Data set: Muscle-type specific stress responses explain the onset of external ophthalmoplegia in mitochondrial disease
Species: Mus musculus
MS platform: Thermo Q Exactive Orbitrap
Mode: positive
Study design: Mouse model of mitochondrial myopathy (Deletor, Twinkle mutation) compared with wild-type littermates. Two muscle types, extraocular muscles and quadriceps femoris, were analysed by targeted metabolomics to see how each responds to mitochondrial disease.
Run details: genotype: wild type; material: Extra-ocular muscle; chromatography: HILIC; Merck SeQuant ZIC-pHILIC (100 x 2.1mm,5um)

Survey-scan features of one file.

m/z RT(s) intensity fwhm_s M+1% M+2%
149.023 134 6.9e5 24 - -
325.274 134 6.6e5 16 - -
339.253 134 6.0e5 15 - -
402.321 134 5.2e5 14 - -
468.389 134 4.9e5 12 - -
387.310 134 4.7e5 9 - -
355.248 134 4.5e5 14 - -
338.363 134 4.2e5 9 - -
414.321 134 3.8e5 8 - -
289.180 134 3.2e5 7 - -
357.311 134 3.1e5 9 - -
383.316 134 2.9e5 9 - -
407.279 134 2.5e5 7 - -
315.253 135 1.8e6 14 - -
311.221 135 1.8e6 20 - -
360.274 135 1.3e6 20 - -
394.352 135 1.1e6 15 - -
243.195 135 9.6e5 20 - -
297.279 135 9.1e5 26 - -
410.276 135 8.4e5 15 - -
600.393 135 7.4e5 12 - -
374.289 135 6.9e5 14 - -
337.201 135 6.6e5 19 - -
340.248 135 6.5e5 20 - -
424.363 135 6.5e5 13 - -
380.183 135 4.7e5 9 - -
370.331 135 4.5e5 16 - -
388.342 135 4.4e5 19 - -
263.200 135 3.9e5 14 - -
340.212 135 3.4e5 12 - -
372.238 135 3.3e5 8 - -
448.364 135 3.3e5 9 - -
263.237 136 1.9e6 20 - -
328.284 136 1.5e6 19 22 -
358.258 136 1.5e6 16 - -
295.263 136 1.4e6 20 - -
316.248 136 1.3e6 16 - -
408.279 136 1.2e6 23 - -
446.348 136 1.2e6 21 - -
344.243 136 1.1e6 14 - -
328.248 136 1.0e6 17 - -
346.258 136 9.7e5 26 - -
332.279 136 9.5e5 21 - -
350.326 136 9.3e5 19 - -
255.232 136 7.8e5 22 - -
257.211 136 7.1e5 21 - -
339.289 136 7.0e5 21 - -
287.222 136 6.9e5 15 - -
431.247 136 6.7e5 19 - -
269.247 136 6.5e5 22 - -
265.252 136 6.3e5 20 - -
429.321 136 6.3e5 17 - -
388.306 136 6.0e5 9 - -
291.195 136 6.0e5 17 - -
275.200 136 5.9e5 19 - -
404.264 136 5.7e5 14 - -
321.242 136 5.5e5 34 - -
344.222 136 5.4e5 15 - -
445.316 136 5.2e5 15 - -
326.268 136 4.9e5 15 - -
319.299 136 4.4e5 12 - -
437.265 136 4.3e5 13 - -
386.290 136 3.8e5 13 - -
333.300 136 3.7e5 8 - -
416.336 136 3.6e5 13 - -
312.253 136 3.5e5 13 - -
425.290 136 3.5e5 13 - -
362.291 137 2.0e6 17 - -
420.332 137 1.7e6 17 28 -
309.206 137 1.7e6 17 - -
357.300 137 1.6e6 17 - -
462.342 137 1.6e6 17 - -
283.227 137 1.5e6 17 - -
354.337 137 1.4e6 17 - -
317.269 137 1.4e6 13 - -
271.190 137 1.2e6 17 - -
282.251 137 1.1e6 23 - -
343.248 137 1.1e6 16 - -
299.222 137 1.1e6 19 - -
281.211 137 1.0e6 19 - -
283.190 137 9.3e5 21 - -
381.202 137 9.3e5 19 - -
341.232 137 9.2e5 19 - -
460.254 137 8.9e5 16 - -
334.310 137 8.8e5 20 - -
342.264 137 8.7e5 15 - -
300.289 137 7.9e5 24 - -
306.243 137 7.8e5 17 - -
265.216 137 7.6e5 19 - -
460.327 137 7.2e5 14 - -
301.237 137 7.0e5 13 - -
362.281 137 6.8e5 23 - -
647.644 137 6.6e5 17 - -
304.248 137 6.5e5 19 - -
321.315 137 6.4e5 21 - -
308.295 137 6.4e5 23 - -
329.232 137 6.3e5 24 - -
293.247 137 6.2e5 17 - -
374.254 137 6.2e5 21 - -
334.295 137 6.2e5 9 - -
458.311 137 6.1e5 16 - -
300.253 137 5.9e5 19 - -
347.298 137 5.9e5 13 - -
482.324 137 5.8e5 19 - -
451.318 137 5.7e5 17 - -
415.341 137 5.7e5 15 - -
332.243 137 5.4e5 16 - -
366.204 137 5.3e5 10 - -
353.233 137 5.3e5 15 - -
309.279 137 5.2e5 20 - -
326.305 137 5.0e5 17 - -
325.201 137 5.0e5 21 - -
319.191 137 4.9e5 16 - -
310.178 137 4.8e5 14 - -
526.313 137 4.8e5 19 - -
261.221 137 4.4e5 12 - -
414.285 137 4.4e5 13 - -
360.320 137 4.2e5 9 - -
696.649 137 4.1e5 10 - -
280.103 137 3.9e5 6 - -
57.070 137 3.9e5 12 - -
445.335 137 3.5e5 14 - -
421.258 137 3.3e5 6 - -
357.263 137 3.0e5 12 - -
338.217 138 1.2e6 16 - -
368.264 138 1.1e6 16 - -
331.204 138 9.4e5 12 - -
524.298 138 9.4e5 15 - -
300.700 138 9.3e5 26 52 -
321.206 138 8.0e5 19 - -
337.237 138 7.1e5 23 - -
295.190 138 6.8e5 16 - -
338.290 138 6.6e5 17 - -
370.258 138 6.6e5 14 - -
249.185 138 6.6e5 16 - -
305.211 138 6.5e5 23 - -
376.269 138 6.2e5 21 - -
300.217 138 5.9e5 23 - -
339.208 138 5.8e5 12 - -
311.185 138 5.0e5 16 - -
324.289 138 4.8e5 17 - -
376.233 138 4.3e5 17 - -
403.305 138 4.2e5 17 - -
267.268 138 3.9e5 14 - -
438.285 138 3.9e5 12 - -
353.268 138 3.4e5 13 - -
324.253 138 3.2e5 10 - -
358.222 138 3.0e5 10 - -
283.263 139 1.9e6 23 - -
280.263 139 1.8e6 21 26 -
273.170 139 1.7e6 16 - -
345.263 139 1.6e6 17 - -
375.310 139 1.6e6 17 - -
251.200 139 8.7e5 20 - -
286.238 139 8.4e5 19 - -
229.180 139 8.4e5 23 - -
347.279 139 8.1e5 16 - -
339.217 139 6.3e5 22 - -
297.206 139 6.1e5 21 - -
307.190 139 5.6e5 19 - -
354.227 139 5.4e5 15 - -
446.238 139 5.2e5 15 - -
498.319 139 4.2e5 14 - -
312.225 139 4.2e5 15 - -
294.264 141 1.6e6 16 - -
372.347 141 1.5e6 20 24 -
239.164 141 1.5e6 17 - -
354.248 141 1.4e6 15 - -
272.186 141 1.4e6 16 - -
257.175 141 1.4e6 19 - -
272.222 141 1.0e6 15 - -
288.217 141 9.9e5 20 - -
296.258 141 9.8e5 24 - -
227.200 141 9.3e5 16 - -
225.185 141 8.5e5 19 - -
343.132 141 8.3e5 20 - -
270.083 141 8.1e5 13 - -
308.222 141 8.0e5 15 - -
298.274 141 7.6e5 21 - -
325.139 141 7.5e5 27 - -
241.216 141 6.6e5 19 - -
327.216 141 6.6e5 16 - -
463.345 141 5.8e5 15 - -
327.008 141 5.7e5 113 - -
167.070 141 5.7e5 38 - -
265.180 141 5.4e5 17 - -
382.316 141 5.0e5 13 - -
348.274 141 5.0e5 22 - -
308.280 141 5.0e5 16 - -
279.195 141 5.0e5 20 - -
191.107 141 4.8e5 27 - -
335.222 141 4.4e5 14 - -
318.264 141 4.4e5 10 - -
310.186 141 4.4e5 6 - -
273.206 141 4.4e5 15 - -
342.227 141 4.3e5 10 - -
443.300 141 4.2e5 8 - -
292.227 141 4.1e5 15 - -
404.300 141 4.1e5 16 - -
299.185 141 3.7e5 7 - -
